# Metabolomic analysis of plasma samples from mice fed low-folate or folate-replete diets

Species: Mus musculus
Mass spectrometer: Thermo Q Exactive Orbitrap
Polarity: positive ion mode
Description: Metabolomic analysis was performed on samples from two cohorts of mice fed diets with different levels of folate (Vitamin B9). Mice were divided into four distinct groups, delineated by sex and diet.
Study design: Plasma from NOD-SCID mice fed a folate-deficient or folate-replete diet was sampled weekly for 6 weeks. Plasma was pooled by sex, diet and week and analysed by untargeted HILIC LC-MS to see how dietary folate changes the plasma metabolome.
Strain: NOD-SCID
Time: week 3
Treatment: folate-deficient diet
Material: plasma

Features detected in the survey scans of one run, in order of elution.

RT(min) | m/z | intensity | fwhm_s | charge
6.71 | 222.097 | 1.6e5 | 18 | -
6.71 | 927.017 | 1.2e5 | 14 | -
6.71 | 370.354 | 1.2e5 | 60 | -
6.71 | 179.154 | 1.2e5 | 18 | -
6.71 | 180.102 | 1.0e5 | 19 | -
6.71 | 282.049 | 7.4e4 | 10 | -
6.73 | 166.086 | 4.7e5 | 19 | -
6.73 | 211.069 | 4.2e5 | 15 | -
6.73 | 212.177 | 3.2e5 | 59 | -
6.73 | 359.145 | 1.9e5 | 14 | -
6.73 | 342.118 | 1.3e5 | 18 | -
6.73 | 235.129 | 1.3e5 | 20 | -
6.73 | 145.061 | 8.5e4 | 11 | -
6.73 | 151.097 | 8.0e4 | 7 | -
6.73 | 134.060 | 7.9e4 | 9 | -
6.74 | 168.069 | 5.5e5 | 51 | -
6.74 | 229.155 | 2.7e5 | 17 | -
6.74 | 873.565 | 1.4e5 | 13 | -
6.74 | 877.769 | 1.3e5 | 15 | 3
6.74 | 812.671 | 8.3e4 | 8 | -
6.76 | 322.187 | 5.3e5 | 17 | -
6.76 | 150.113 | 2.7e5 | 14 | -
6.76 | 927.685 | 1.9e5 | 7 | -
6.76 | 161.092 | 1.9e5 | 26 | -
6.76 | 147.076 | 1.8e5 | 20 | -
6.76 | 210.899 | 1.3e5 | 52 | -
6.76 | 245.161 | 1.3e5 | 20 | -
6.76 | 217.107 | 1.3e5 | 21 | -
6.76 | 86.951 | 1.2e5 | 21 | -
6.76 | 208.108 | 1.1e5 | 21 | -
6.76 | 290.160 | 1.0e5 | 6 | -
6.76 | 91.088 | 9.9e4 | 9 | -
6.76 | 106.050 | 8.3e4 | 9 | -
6.78 | 194.085 | 5.9e5 | 116 | -
6.78 | 113.107 | 5.0e5 | 14 | -
6.78 | 286.076 | 4.9e5 | 12 | -
6.78 | 136.087 | 3.7e5 | 17 | -
6.78 | 136.043 | 2.9e5 | 12 | -
6.78 | 228.134 | 1.9e5 | 27 | -
6.78 | 182.067 | 1.7e5 | 12 | -
6.78 | 84.508 | 1.6e5 | 41 | -
6.78 | 148.061 | 1.3e5 | 15 | -
6.78 | 446.261 | 1.3e5 | 17 | -
6.78 | 926.904 | 1.3e5 | 9 | -
6.78 | 176.092 | 1.3e5 | 21 | -
6.78 | 192.888 | 1.2e5 | 36 | -
6.78 | 391.960 | 1.2e5 | 25 | -
6.78 | 87.511 | 1.2e5 | 30 | -
6.78 | 212.077 | 1.1e5 | 7 | -
6.78 | 185.092 | 1.1e5 | 36 | -
6.80 | 166.107 | 7.0e5 | 11 | -
6.80 | 244.079 | 4.4e5 | 17 | -
6.80 | 139.093 | 3.3e5 | 14 | -
6.80 | 198.088 | 3.1e5 | 13 | -
6.80 | 262.145 | 2.8e5 | 9 | -
6.80 | 188.067 | 2.0e5 | 9 | -
6.80 | 836.077 | 1.9e5 | 24 | -
6.80 | 84.396 | 1.8e5 | 30 | -
6.80 | 768.657 | 1.5e5 | 15 | -
6.80 | 90.094 | 1.4e5 | 9 | -
6.80 | 212.139 | 1.4e5 | 17 | -
6.80 | 90.066 | 1.3e5 | 24 | -
6.80 | 348.176 | 1.3e5 | 15 | -
6.80 | 224.113 | 9.7e4 | 18 | -
6.80 | 183.102 | 7.5e4 | 5 | -
6.82 | 139.044 | 5.7e5 | 8 | -
6.82 | 212.109 | 2.5e5 | 69 | -
6.82 | 134.081 | 2.4e5 | 17 | -
6.82 | 414.188 | 1.8e5 | 15 | -
6.82 | 261.121 | 1.7e5 | 26 | -
6.82 | 332.929 | 1.6e5 | 11 | -
6.82 | 285.079 | 1.4e5 | 11 | -
6.82 | 136.062 | 1.0e5 | 53 | -
6.82 | 87.175 | 1.0e5 | 6 | -
6.82 | 393.290 | 9.6e4 | 11 | -
6.82 | 185.129 | 9.1e4 | 13 | -
6.84 | 212.106 | 5.9e5 | 7 | -
6.84 | 291.031 | 5.4e5 | 12 | -
6.84 | 172.116 | 3.7e5 | 135 | -
6.84 | 305.134 | 3.1e5 | 17 | -
6.84 | 354.156 | 2.6e5 | 9 | -
6.84 | 405.199 | 2.6e5 | 27 | -
6.84 | 290.035 | 1.6e5 | 11 | -
6.84 | 154.044 | 1.5e5 | 72 | -
6.84 | 359.111 | 1.5e5 | 8 | -
6.84 | 170.970 | 1.1e5 | 6 | -
6.84 | 89.618 | 9.1e4 | 11 | -
6.86 | 140.048 | 7.8e5 | 8 | -
6.86 | 126.103 | 6.7e5 | 90 | -
6.86 | 93.045 | 2.0e5 | 13 | -
6.86 | 98.071 | 2.0e5 | 6 | -
6.86 | 367.150 | 1.9e5 | 17 | -
6.86 | 319.136 | 1.8e5 | 14 | -
6.86 | 217.068 | 1.5e5 | 14 | -
6.86 | 100.112 | 1.5e5 | 17 | -
6.86 | 227.064 | 1.3e5 | 12 | -
6.86 | 369.008 | 1.2e5 | 14 | -
6.86 | 396.168 | 1.0e5 | 34 | -
6.86 | 364.053 | 1.0e5 | 6 | -
6.86 | 227.139 | 1.0e5 | 7 | -
6.86 | 413.287 | 9.6e4 | 9 | -
6.86 | 773.587 | 9.4e4 | 15 | -
6.88 | 158.045 | 4.5e5 | 20 | -
6.88 | 614.180 | 1.6e5 | 20 | -
6.88 | 219.195 | 1.4e5 | 41 | -
6.88 | 143.082 | 1.3e5 | 59 | -
6.88 | 256.129 | 8.0e4 | 9 | -
6.90 | 139.046 | 4.7e5 | 8 | -
6.90 | 139.006 | 3.9e5 | 9 | -
6.90 | 241.998 | 2.7e5 | 14 | -
6.90 | 243.997 | 1.7e5 | 11 | -
6.90 | 159.076 | 1.5e5 | 20 | -
6.90 | 180.077 | 1.4e5 | 14 | -
6.90 | 330.931 | 1.4e5 | 13 | -
6.90 | 272.150 | 1.4e5 | 78 | -
6.90 | 236.149 | 1.4e5 | 14 | -
6.90 | 234.918 | 1.3e5 | 45 | -
6.90 | 754.217 | 1.2e5 | 9 | -
6.90 | 190.098 | 1.1e5 | 19 | -
6.90 | 157.097 | 9.5e4 | 24 | -
6.90 | 89.618 | 8.9e4 | 17 | -
6.92 | 280.139 | 7.4e5 | 17 | -
6.92 | 188.128 | 5.0e5 | 14 | -
6.92 | 114.055 | 3.9e5 | 19 | -
6.92 | 119.126 | 3.6e5 | 17 | -
6.92 | 201.087 | 3.3e5 | 18 | -
6.92 | 212.012 | 3.1e5 | 56 | -
6.92 | 325.210 | 2.6e5 | 30 | -
6.92 | 240.096 | 2.4e5 | 13 | -
6.92 | 149.100 | 2.0e5 | 13 | -
6.92 | 139.059 | 1.8e5 | 9 | -
6.92 | 251.054 | 1.6e5 | 34 | -
6.92 | 142.098 | 1.5e5 | 43 | -
6.92 | 165.088 | 1.2e5 | 43 | -
6.92 | 96.064 | 1.1e5 | 18 | -
6.92 | 220.118 | 1.1e5 | 12 | -
6.92 | 205.118 | 9.8e4 | 11 | -
6.92 | 151.087 | 7.8e4 | 7 | -
6.94 | 302.121 | 2.4e5 | 14 | -
6.94 | 125.107 | 2.0e5 | 51 | -
6.94 | 396.916 | 1.5e5 | 39 | -
6.94 | 193.095 | 1.5e5 | 55 | -
6.94 | 276.155 | 1.1e5 | 12 | -
6.94 | 190.050 | 1.1e5 | 31 | -
6.94 | 796.583 | 9.3e4 | 6 | -
6.96 | 187.058 | 8.0e5 | 11 | -
6.96 | 870.703 | 6.5e5 | 25 | -
6.96 | 729.368 | 2.2e5 | 24 | 2
6.96 | 228.084 | 1.8e5 | 19 | -
6.96 | 618.182 | 1.7e5 | 44 | -
6.96 | 152.071 | 1.5e5 | 43 | -
6.96 | 292.165 | 1.2e5 | 17 | -
6.96 | 478.147 | 1.2e5 | 9 | -
6.96 | 172.153 | 1.1e5 | 44 | -
6.96 | 769.659 | 1.1e5 | 14 | -
6.96 | 140.082 | 1.0e5 | 13 | -
6.98 | 870.990 | 4.5e5 | 25 | -
6.98 | 74.024 | 3.6e5 | 12 | -
6.98 | 245.077 | 3.4e5 | 14 | -
6.98 | 188.103 | 2.2e5 | 19 | -
6.98 | 209.056 | 2.1e5 | 13 | -
6.98 | 870.274 | 1.8e5 | 12 | -
6.98 | 769.408 | 1.8e5 | 32 | -
6.98 | 356.739 | 1.7e5 | 33 | -
6.98 | 289.041 | 1.2e5 | 8 | -
6.98 | 124.076 | 1.2e5 | 27 | -
6.98 | 141.102 | 1.2e5 | 13 | -
6.98 | 173.117 | 1.1e5 | 15 | -
7.00 | 212.106 | 6.3e5 | 8 | -
7.00 | 218.114 | 1.8e5 | 17 | -
7.00 | 284.134 | 1.5e5 | 17 | -
7.00 | 326.844 | 1.4e5 | 64 | -
7.00 | 735.572 | 1.2e5 | 38 | -
7.00 | 212.128 | 8.2e4 | 6 | -
7.02 | 362.228 | 8.5e5 | 21 | 1
7.02 | 870.846 | 6.6e5 | 31 | -
7.02 | 111.055 | 4.4e5 | 17 | -
7.02 | 184.061 | 2.9e5 | 11 | -
7.02 | 166.072 | 2.3e5 | 13 | -
7.02 | 120.066 | 1.5e5 | 13 | -
7.02 | 890.857 | 1.3e5 | 9 | -
7.02 | 182.102 | 1.3e5 | 9 | -
7.02 | 208.191 | 1.1e5 | 38 | -
7.02 | 212.033 | 9.5e4 | 12 | -
7.02 | 730.370 | 8.6e4 | 6 | -
7.02 | 173.137 | 8.4e4 | 21 | -
7.04 | 871.133 | 3.2e5 | 36 | -
7.04 | 217.155 | 3.1e5 | 18 | -
7.04 | 890.716 | 1.3e5 | 12 | -
7.04 | 215.035 | 1.1e5 | 39 | -
7.04 | 785.651 | 8.8e4 | 8 | -
7.04 | 407.250 | 8.6e4 | 11 | -
7.04 | 123.092 | 8.0e4 | 15 | -
7.06 | 170.081 | 8.5e5 | 49 | -
7.06 | 769.158 | 1.7e5 | 33 | -
7.06 | 317.182 | 1.4e5 | 18 | -
7.06 | 419.250 | 1.1e5 | 30 | -
7.06 | 214.087 | 8.3e4 | 12 | -
7.06 | 112.099 | 7.2e4 | 5 | -
7.08 | 870.560 | 6.8e5 | 25 | -
